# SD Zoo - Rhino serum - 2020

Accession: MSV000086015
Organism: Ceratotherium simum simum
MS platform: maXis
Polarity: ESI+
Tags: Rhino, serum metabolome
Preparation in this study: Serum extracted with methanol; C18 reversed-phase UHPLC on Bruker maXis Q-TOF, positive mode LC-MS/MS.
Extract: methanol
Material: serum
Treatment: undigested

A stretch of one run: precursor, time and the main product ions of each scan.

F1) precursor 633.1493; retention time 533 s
123.042 (38), 193.084 (28), 195.099 (35), 197.077 (33), 225.055 (26), 237.105 (27), 283.116 (27), 295.153 (28), 327.146 (28), 329.156 (51), 355.064 (44), 357.065 (49), 361.023 (33), 633.149 (999)

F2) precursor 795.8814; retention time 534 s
89.059 (32), 123.042 (22), 133.082 (26), 137.056 (29), 209.080 (23), 237.109 (23), 281.136 (29), 295.152 (38), 355.074 (22), 401.180 (20), 437.205 (34), 792.590 (21), 793.416 (20), 795.879 (999)

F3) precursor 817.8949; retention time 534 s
123.041 (84), 137.056 (46), 163.116 (28), 209.079 (38), 237.112 (30), 251.124 (30), 267.122 (30), 295.151 (35), 309.163 (37), 341.154 (42), 367.169 (37), 381.190 (29), 443.218 (36), 817.895 (999)

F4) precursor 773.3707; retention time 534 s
123.042 (26), 133.087 (18), 137.056 (33), 181.083 (29), 209.075 (19), 211.095 (21), 237.106 (25), 255.120 (30), 311.141 (22), 369.187 (25), 395.135 (20), 397.188 (21), 425.203 (19), 773.366 (999)

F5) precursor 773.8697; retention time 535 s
123.042 (18), 137.058 (29), 147.047 (26), 177.109 (19), 181.080 (17), 226.957 (17), 237.107 (34), 284.173 (20), 323.141 (23), 339.127 (18), 383.179 (19), 459.227 (17), 469.204 (17), 773.868 (999)

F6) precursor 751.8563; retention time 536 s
123.041 (45), 197.077 (20), 293.139 (26), 323.145 (29), 351.169 (19), 357.152 (21), 425.212 (24), 749.382 (18), 749.474 (33), 749.542 (25), 751.856 (999)

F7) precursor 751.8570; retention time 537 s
89.057 (26), 123.043 (48), 137.057 (38), 147.047 (22), 193.087 (30), 209.080 (22), 211.094 (21), 223.092 (22), 295.155 (26), 357.149 (33), 359.161 (22), 413.169 (23), 749.417 (29), 751.857 (999)

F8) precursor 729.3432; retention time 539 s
89.061 (65), 123.042 (55), 137.057 (47), 181.082 (79), 197.074 (98), 209.079 (48), 237.112 (60), 251.124 (70), 295.149 (81), 311.147 (46), 369.185 (60), 385.182 (54), 399.202 (46), 729.340 (999)

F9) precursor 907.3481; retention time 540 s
123.041 (6), 184.888 (5), 255.118 (6), 355.178 (5), 365.178 (6), 587.550 (6), 887.377 (8), 905.529 (5), 907.349 (999)

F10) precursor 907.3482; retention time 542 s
123.042 (7), 237.108 (13), 309.133 (5), 515.198 (8), 904.655 (5), 907.347 (999)

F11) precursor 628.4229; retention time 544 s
123.042 (104), 137.060 (81), 181.083 (76), 197.080 (65), 204.046 (68), 209.077 (75), 227.128 (56), 237.107 (139), 279.087 (120), 291.091 (999), 292.092 (98), 293.094 (71), 311.146 (79), 626.320 (59)

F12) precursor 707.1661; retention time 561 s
123.043 (56), 137.059 (61), 164.079 (44), 209.079 (45), 295.151 (41), 313.160 (38), 323.144 (54), 329.155 (42), 352.199 (36), 356.069 (45), 369.185 (37), 385.188 (57), 705.451 (53), 707.169 (999)

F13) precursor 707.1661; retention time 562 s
123.042 (51), 181.085 (23), 195.095 (18), 209.073 (32), 237.103 (22), 239.124 (20), 285.008 (21), 295.153 (20), 299.062 (19), 329.158 (21), 341.160 (20), 356.070 (33), 357.068 (33), 707.169 (999)

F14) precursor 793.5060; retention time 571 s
123.042 (33), 177.084 (38), 181.082 (77), 209.077 (33), 211.091 (44), 295.151 (29), 345.153 (28), 367.169 (36), 381.191 (40), 441.208 (32), 481.277 (45), 791.414 (33), 791.484 (162), 793.506 (999)

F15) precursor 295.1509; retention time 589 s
97.064 (52), 123.041 (183), 163.071 (57), 165.088 (49), 179.067 (739), 181.082 (51), 195.099 (204), 207.095 (67), 235.093 (353), 237.110 (999), 238.114 (103), 293.130 (124), 293.165 (81), 295.150 (292)

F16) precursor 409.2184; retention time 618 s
123.041 (272), 163.072 (160), 177.088 (217), 179.068 (689), 179.104 (213), 193.084 (169), 195.099 (298), 209.078 (262), 223.092 (345), 237.109 (999), 295.150 (161), 351.178 (361), 407.237 (216), 409.219 (464)

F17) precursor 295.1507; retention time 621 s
123.041 (266), 137.056 (75), 163.076 (42), 179.067 (999), 180.071 (79), 181.084 (50), 186.222 (43), 195.098 (260), 235.091 (237), 235.127 (68), 237.109 (876), 238.112 (122), 293.140 (90), 293.170 (93)

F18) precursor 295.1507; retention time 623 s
123.041 (199), 137.055 (51), 179.067 (926), 180.072 (81), 195.098 (213), 207.098 (51), 223.095 (85), 235.090 (206), 236.097 (64), 237.108 (999), 238.110 (82), 293.132 (118), 293.168 (47), 295.151 (143)

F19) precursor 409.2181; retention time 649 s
123.041 (289), 177.087 (211), 179.068 (565), 179.104 (233), 181.083 (248), 195.099 (188), 221.117 (193), 223.091 (276), 237.110 (999), 295.149 (208), 349.155 (169), 351.179 (346), 407.211 (174), 409.217 (565)

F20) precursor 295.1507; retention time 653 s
90.978 (77), 123.042 (250), 137.057 (67), 158.964 (41), 179.067 (861), 195.097 (291), 221.111 (40), 223.096 (44), 235.093 (231), 235.126 (56), 237.108 (999), 238.111 (109), 293.133 (157), 295.150 (174)

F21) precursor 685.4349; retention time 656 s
123.041 (51), 137.056 (15), 181.083 (18), 195.099 (15), 197.076 (20), 211.094 (17), 237.110 (21), 295.149 (14), 311.144 (23), 329.155 (22), 337.164 (17), 381.186 (17), 683.371 (18), 685.435 (999)

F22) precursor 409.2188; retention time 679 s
123.042 (282), 179.067 (478), 179.102 (257), 195.097 (240), 209.078 (220), 223.093 (230), 235.090 (184), 235.131 (195), 237.109 (999), 295.150 (299), 351.177 (322), 407.205 (208), 407.238 (201), 409.217 (495)

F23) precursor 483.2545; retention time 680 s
123.041 (640), 137.057 (254), 177.088 (249), 181.083 (682), 193.082 (267), 195.098 (550), 209.079 (391), 223.095 (320), 237.109 (999), 251.128 (288), 295.149 (562), 481.239 (254), 481.272 (322), 483.257 (341)

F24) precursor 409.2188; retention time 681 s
123.042 (248), 179.067 (685), 179.102 (236), 181.081 (266), 193.083 (212), 195.100 (256), 209.078 (267), 221.115 (202), 223.091 (312), 237.109 (999), 291.153 (246), 351.174 (224), 407.208 (332), 409.220 (659)

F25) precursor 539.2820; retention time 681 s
123.042 (178), 181.082 (108), 193.083 (92), 195.099 (68), 209.077 (69), 237.109 (197), 251.125 (99), 281.295 (185), 282.279 (999), 283.282 (178), 295.151 (83), 299.304 (242), 537.259 (99), 539.287 (77)

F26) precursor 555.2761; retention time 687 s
90.977 (542), 123.040 (855), 179.067 (448), 181.083 (764), 193.081 (536), 195.097 (457), 197.078 (775), 223.095 (596), 235.129 (472), 237.108 (999), 295.150 (631), 311.150 (449), 552.639 (572), 553.301 (470)

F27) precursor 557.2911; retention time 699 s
123.042 (999), 137.056 (457), 179.066 (317), 181.082 (587), 195.097 (444), 197.077 (406), 209.079 (315), 221.113 (292), 226.951 (332), 235.129 (380), 237.109 (848), 255.120 (362), 295.150 (519), 555.278 (352)

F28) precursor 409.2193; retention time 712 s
123.043 (325), 179.069 (415), 179.104 (221), 193.083 (272), 195.100 (321), 209.079 (232), 223.094 (220), 237.109 (999), 291.156 (217), 295.148 (198), 351.181 (406), 407.206 (257), 407.239 (260), 409.215 (495)

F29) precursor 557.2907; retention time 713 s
123.041 (999), 137.057 (292), 181.082 (655), 195.098 (503), 197.078 (418), 211.093 (289), 223.093 (284), 226.949 (400), 235.131 (388), 237.109 (974), 251.124 (351), 253.141 (285), 295.154 (459), 557.291 (404)

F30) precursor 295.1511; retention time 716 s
90.977 (241), 123.041 (174), 137.058 (50), 158.962 (97), 163.069 (48), 179.067 (974), 180.070 (49), 195.098 (206), 235.093 (196), 235.131 (65), 237.109 (999), 238.113 (74), 293.132 (161), 295.150 (183)
